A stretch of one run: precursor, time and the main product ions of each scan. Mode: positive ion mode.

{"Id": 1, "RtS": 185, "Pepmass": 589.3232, "mz": [589.326,59.063], "intensity": [100,23]}

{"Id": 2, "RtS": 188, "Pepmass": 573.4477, "mz": [573.445,161.132,119.084,133.099,502.476,159.118,263.130,133.065,490.161,453.199,411.173,411.193,397.194,237.174,175.109], "intensity": [100,31,10,7,4,3,2,2,2,2,2,2,2,1,1]}

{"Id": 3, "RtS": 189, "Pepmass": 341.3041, "mz": [323.224,152.063,165.074,247.050,167.085,59.062,91.054,322.189,181.054,229.045,261.131,233.044,159.032,265.055,265.071,229.037], "intensity": [100,4,3,3,3,2,2,2,2,1,1,1,1,1,1,1]}

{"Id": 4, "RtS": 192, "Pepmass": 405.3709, "mz": [405.367,370.263,149.026,81.071,278.215,59.065,69.070], "intensity": [100,6,6,6,3,3,2]}

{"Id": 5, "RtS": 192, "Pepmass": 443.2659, "mz": [323.225,341.235,443.267,309.211,383.241,327.221,401.252,359.239,383.260,401.274,98.982], "intensity": [100,49,48,40,29,12,6,6,4,1,1]}

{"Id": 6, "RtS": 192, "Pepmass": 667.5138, "mz": [667.515,323.224,309.210,607.495,341.234,327.222,383.242,625.501,401.255,665.365,383.183,649.495,345.227,353.239,594.227], "intensity": [100,34,27,24,15,14,6,4,2,1,1,1,1,1,1]}

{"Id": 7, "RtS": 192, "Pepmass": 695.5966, "mz": [351.308,635.452,695.596,355.214,350.308,373.226,653.478,369.314], "intensity": [100,43,22,5,2,2,2,1]}

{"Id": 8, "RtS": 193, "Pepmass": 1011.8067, "mz": [667.516,1011.809,727.536,309.208,951.787,685.530,635.489,653.501,383.244,327.220,401.256], "intensity": [100,97,15,4,4,4,3,2,2,2,2]}

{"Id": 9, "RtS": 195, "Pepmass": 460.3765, "mz": [460.371,414.375,323.220,157.047,442.366,164.075,363.317], "intensity": [100,39,27,6,3,3,3]}

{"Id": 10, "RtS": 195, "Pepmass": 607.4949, "mz": [323.227,341.244,607.504,219.173,341.228,431.389,165.091], "intensity": [100,43,33,30,14,11,2]}

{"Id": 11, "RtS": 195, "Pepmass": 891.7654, "mz": [607.493,546.386,831.610,323.216,547.365,831.539,547.434,323.227,547.421,341.241,891.760,547.323,547.450,891.772,855.547,813.459,341.232,184.072,837.543,341.225,813.481,184.078,719.429,88.114], "intensity": [100,33,31,28,28,27,25,24,21,16,16,14,12,11,10,10,9,8,7,4,3,3,3,2]}

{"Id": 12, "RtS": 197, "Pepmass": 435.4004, "mz": [435.401,417.362,418.338,400.257,400.327,382.321,417.318,373.284,417.216,305.262,59.062,161.133,131.082,81.069], "intensity": [100,12,10,8,8,7,6,5,4,3,1,1,1,1]}

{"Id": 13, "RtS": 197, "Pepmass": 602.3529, "mz": [602.355,500.229,482.217,482.200,219.174,384.169,489.066,221.176,166.022,384.194,303.256,166.028], "intensity": [100,10,7,6,4,3,3,2,2,2,1,1]}

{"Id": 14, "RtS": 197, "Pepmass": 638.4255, "mz": [638.420,59.063,582.244,621.296,404.949,527.182,518.237,448.965,603.079,602.417,581.244,464.998,527.016], "intensity": [100,33,3,2,2,2,2,1,1,1,1,1,1]}

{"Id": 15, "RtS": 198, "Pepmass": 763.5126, "mz": [763.502,309.211,653.497,635.479,401.253,327.221,419.215,727.539,383.244,653.524,686.501,667.489,727.519,727.551,746.461,419.182,689.386,485.334,383.235,443.266,327.232,728.438,475.293,383.267,745.493,184.078,667.512,643.221], "intensity": [100,22,20,13,12,10,9,9,9,6,5,5,4,4,4,4,3,3,3,3,3,2,2,1,1,1,1,1]}

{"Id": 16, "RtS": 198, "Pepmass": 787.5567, "mz": [787.546,443.266,667.514,727.536,383.246,309.206,653.492,401.263,607.503,327.222,727.372,727.483,184.069,635.502,635.534,261.150,665.299,444.250], "intensity": [100,97,66,50,14,10,9,7,6,6,5,5,5,4,4,2,1,1]}

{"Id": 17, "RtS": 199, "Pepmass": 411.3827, "mz": [351.307,149.024,394.319,394.237,119.083,150.025,71.088,150.036,277.268,281.255,262.154], "intensity": [100,18,10,9,6,4,3,2,2,1,1]}

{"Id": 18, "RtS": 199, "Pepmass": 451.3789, "mz": [416.357,59.064,342.309,434.357,416.333,317.208,341.306], "intensity": [100,33,32,31,26,15,12]}

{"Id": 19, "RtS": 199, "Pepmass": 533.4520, "mz": [533.447,515.375,497.429,432.346,515.450,119.087,515.477,120.088,383.247,88.114,59.061,473.245,59.064,203.109], "intensity": [100,34,28,27,14,14,10,9,8,8,7,5,3,3]}

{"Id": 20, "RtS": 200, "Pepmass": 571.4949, "mz": [536.474,518.463,500.441,321.238,511.342,490.470,554.478,299.185,293.203,508.381,364.371,490.446,553.468,299.251,423.271,489.471,482.443,554.500,59.066,511.286,501.340,500.461,460.014,109.100,423.201,423.233], "intensity": [100,95,53,33,26,21,18,17,17,16,13,12,10,10,9,6,6,5,4,3,3,3,3,3,3,3]}

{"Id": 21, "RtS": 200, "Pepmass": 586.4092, "mz": [569.374,586.415,119.085,435.300,438.189,289.246,195.032,515.504,569.341,119.096,482.235,135.079,413.269,195.111,484.247,133.101], "intensity": [100,77,34,23,15,8,7,7,5,5,4,4,3,3,2,1]}

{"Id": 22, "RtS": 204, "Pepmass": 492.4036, "mz": [475.293,363.172,419.233,102.129,307.108,251.045,474.360,432.345,474.396,166.046,100.114,378.335,269.153,389.339,372.204,371.325,475.347,334.243,175.114,154.053,151.037,224.025,457.374,434.349,432.322,325.211,60.081,238.165], "intensity": [100,95,66,53,39,23,17,13,9,8,7,5,4,4,4,4,3,3,2,2,2,2,2,2,2,2,2,1]}

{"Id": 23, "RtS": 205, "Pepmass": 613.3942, "mz": [219.173,613.395,179.105,553.252,578.497,297.247,483.267,467.237,596.517,540.309,163.114,457.987,280.228,596.481,465.249,358.063,223.064,611.430,560.476,553.209,476.021,569.153,203.141,484.229,596.494,578.512,549.473,540.296], "intensity": [100,84,40,25,24,19,15,13,10,10,10,9,8,8,7,6,6,6,6,6,6,5,5,5,4,4,4,4]}

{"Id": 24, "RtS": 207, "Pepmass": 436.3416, "mz": [149.023,391.284,418.360,57.078,419.291,167.028,279.155,187.925], "intensity": [100,77,63,13,11,11,9,4]}

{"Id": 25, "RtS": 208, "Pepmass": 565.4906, "mz": [478.385,565.492,460.372,323.245,548.450,547.483,530.161,530.423,223.053,88.114,140.061,442.360], "intensity": [100,60,50,22,20,20,19,14,12,8,7,4]}

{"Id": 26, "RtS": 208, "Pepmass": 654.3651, "mz": [637.336,581.275,654.358,353.186,581.237,525.218,165.030,525.175,635.290], "intensity": [100,10,10,7,6,4,2,2,1]}

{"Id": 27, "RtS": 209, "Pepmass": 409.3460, "mz": [149.023,409.347,392.285,150.027,167.034,168.038,279.160,280.163,113.133,349.238,367.270,71.087,262.150,261.151,121.022,57.073,361.322,349.008,58.082,391.278,199.012], "intensity": [100,53,51,50,10,10,9,8,7,6,5,5,4,4,3,2,2,2,1,1,1]}

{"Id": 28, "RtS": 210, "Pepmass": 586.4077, "mz": [569.376,119.084,273.255,289.259,135.080,281.126,155.178,195.033,551.371,287.223,435.300,413.258,147.064,569.420,83.090,129.058,196.038,109.106,71.086], "intensity": [100,17,9,8,8,7,4,3,3,3,2,2,2,2,2,2,2,1,1]}

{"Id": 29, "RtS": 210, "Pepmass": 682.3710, "mz": [682.369,531.280,411.173,665.332,665.357,133.066,237.159,119.092,119.082,581.284,441.182], "intensity": [100,89,64,54,52,48,43,18,17,6,5]}

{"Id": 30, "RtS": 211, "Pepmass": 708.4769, "mz": [708.475,184.073,648.240,691.408,672.405,617.343,647.228,535.272,318.148], "intensity": [100,35,8,3,3,3,2,1,1]}

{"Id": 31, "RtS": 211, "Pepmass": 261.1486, "mz": [98.975,158.996,99.979,140.004,159.032,159.014,178.010,177.009,160.004,141.008,56.971,116.988,56.963], "intensity": [100,55,55,28,27,22,17,17,16,15,13,9,3]}

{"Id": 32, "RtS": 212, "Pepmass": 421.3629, "mz": [421.364,386.331,404.342,275.014,149.027,318.992,386.358,403.308,403.353,154.933,256.996,404.325,98.978,256.958], "intensity": [100,84,69,48,43,35,34,23,23,19,19,16,16,6]}

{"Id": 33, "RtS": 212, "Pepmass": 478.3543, "mz": [88.113,419.356,460.391,460.369,149.026,88.075,268.005,460.352,401.241,442.358,437.371,373.241,149.014,300.155], "intensity": [100,12,7,6,4,3,2,2,2,1,1,1,1,1]}

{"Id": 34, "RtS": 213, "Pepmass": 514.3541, "mz": [419.347,317.308,335.333,391.298,183.054,479.364,151.076,496.309,149.024], "intensity": [100,64,41,38,22,14,10,6,3]}

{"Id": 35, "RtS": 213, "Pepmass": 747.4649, "mz": [618.311,747.467,506.191,562.247,674.377,730.435,438.198,400.150,294.105,276.093,544.241,600.289,365.331,382.134,219.170,562.222,163.115,456.207,382.118,730.407,729.524,687.336,687.314,674.429,643.348,413.267,382.155], "intensity": [100,47,43,40,39,15,15,14,7,5,5,5,5,3,3,3,2,2,2,1,1,1,1,1,1,1,1]}

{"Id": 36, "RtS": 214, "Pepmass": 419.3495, "mz": [419.348,401.338,270.945,149.026,212.214,153.055,256.999,159.113,71.087], "intensity": [100,27,22,19,15,6,5,4,3]}

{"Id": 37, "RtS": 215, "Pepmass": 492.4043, "mz": [102.129,363.171,419.235,475.299,492.403,307.109,251.043,432.243,60.084,175.110,475.259,363.195,325.227], "intensity": [100,89,55,45,39,39,29,6,6,3,2,2,2]}

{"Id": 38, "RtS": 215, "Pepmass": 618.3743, "mz": [618.380,88.113,88.081], "intensity": [100,52,4]}

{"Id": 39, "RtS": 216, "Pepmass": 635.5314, "mz": [635.524,355.221,506.199,59.064,599.409,593.144,303.207,413.255,373.218,575.393,245.101,355.206,149.031,599.454,589.297,319.191,301.223], "intensity": [100,44,35,21,14,14,13,12,11,9,9,7,7,5,5,3,3]}

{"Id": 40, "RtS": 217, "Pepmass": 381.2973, "mz": [381.294,172.944,260.959,260.986,364.313,216.938,154.931,214.958,214.985,172.954,98.975,233.006], "intensity": [100,13,11,5,5,3,3,2,2,2,2,1]}

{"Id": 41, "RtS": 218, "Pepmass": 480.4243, "mz": [463.396,480.420,88.113,89.116,281.048,371.100,297.083,223.064,463.126,207.034,355.066,462.374,299.064,445.360,133.086,417.382,445.125,313.217,89.061,97.106,463.276,445.280,417.367,149.051,374.933,372.976,355.092,313.308], "intensity": [100,61,50,23,18,17,14,13,11,10,10,9,8,7,6,6,5,4,4,4,4,4,4,4,3,3,3,3]}

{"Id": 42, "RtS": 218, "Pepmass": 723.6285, "mz": [365.322,723.628,364.325,383.336,414.268,365.266,663.474], "intensity": [100,24,3,2,2,1,1]}

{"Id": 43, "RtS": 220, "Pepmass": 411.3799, "mz": [149.024,150.026,394.223,394.293,351.253,151.026,280.160,262.153,393.387,168.037,298.298,369.269,351.272,72.090,393.319,115.077,119.085,152.032,169.030,239.214,306.337,161.129,393.367,57.073,89.116,113.133,71.088,88.110], "intensity": [100,59,57,36,31,23,18,18,17,12,11,10,10,10,9,8,8,8,7,7,6,5,5,5,5,5,5,4]}

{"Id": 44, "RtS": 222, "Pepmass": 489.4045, "mz": [489.404,317.098,335.114,341.295,448.221], "intensity": [100,16,13,8,5]}

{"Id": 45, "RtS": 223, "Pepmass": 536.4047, "mz": [536.404,415.030,281.051,519.146,326.971,519.257,441.124,299.060,429.389,207.031,503.104,117.103,149.042,341.032,221.077,104.107], "intensity": [100,43,25,20,17,12,11,9,8,4,3,3,3,2,2,1]}

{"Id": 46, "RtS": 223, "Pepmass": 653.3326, "mz": [597.215,541.156,369.181,329.097,409.063,447.177,485.102,352.998,273.039,651.186,636.347,636.319,239.051,447.156,593.201,531.197,465.206], "intensity": [100,60,20,11,9,9,7,5,5,5,5,3,3,2,2,2,2]}

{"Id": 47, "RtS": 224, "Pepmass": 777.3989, "mz": [704.307,760.366,777.393,648.243,592.182,486.137,163.110,542.200,440.109,219.173,419.407,430.094,223.056,353.187,372.102,215.140,536.113,381.304,279.110,335.173], "intensity": [100,86,39,23,12,10,9,9,4,4,3,3,2,2,2,2,2,2,1,1]}

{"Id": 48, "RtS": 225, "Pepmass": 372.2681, "mz": [235.147,372.269,355.110,220.123,119.086,327.209,249.157,91.058,311.295], "intensity": [100,93,44,41,26,7,6,5,2]}

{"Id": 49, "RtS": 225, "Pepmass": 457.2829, "mz": [323.222,457.278,341.235,397.279,397.261,341.258,285.161,397.306,355.251,337.238], "intensity": [100,84,47,14,9,7,6,5,2,2]}

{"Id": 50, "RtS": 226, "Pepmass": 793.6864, "mz": [435.378,381.296,435.228,397.264,219.172,663.503,793.691,755.560,415.208,341.237,184.074,733.458,403.212,435.421,401.208,381.317,757.566,733.414,323.217,322.102,524.271,468.202,402.188,219.164], "intensity": [100,28,12,11,9,7,6,6,6,5,5,5,5,4,3,3,3,3,3,3,3,2,2,2]}

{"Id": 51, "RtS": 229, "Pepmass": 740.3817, "mz": [740.391,381.291,382.309,414.275,618.152,413.273,149.025,88.113,380.080], "intensity": [100,76,18,15,15,12,7,7,3]}

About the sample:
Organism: Homo sapiens
Sample: clinical group: control; material: plasma
Dataset: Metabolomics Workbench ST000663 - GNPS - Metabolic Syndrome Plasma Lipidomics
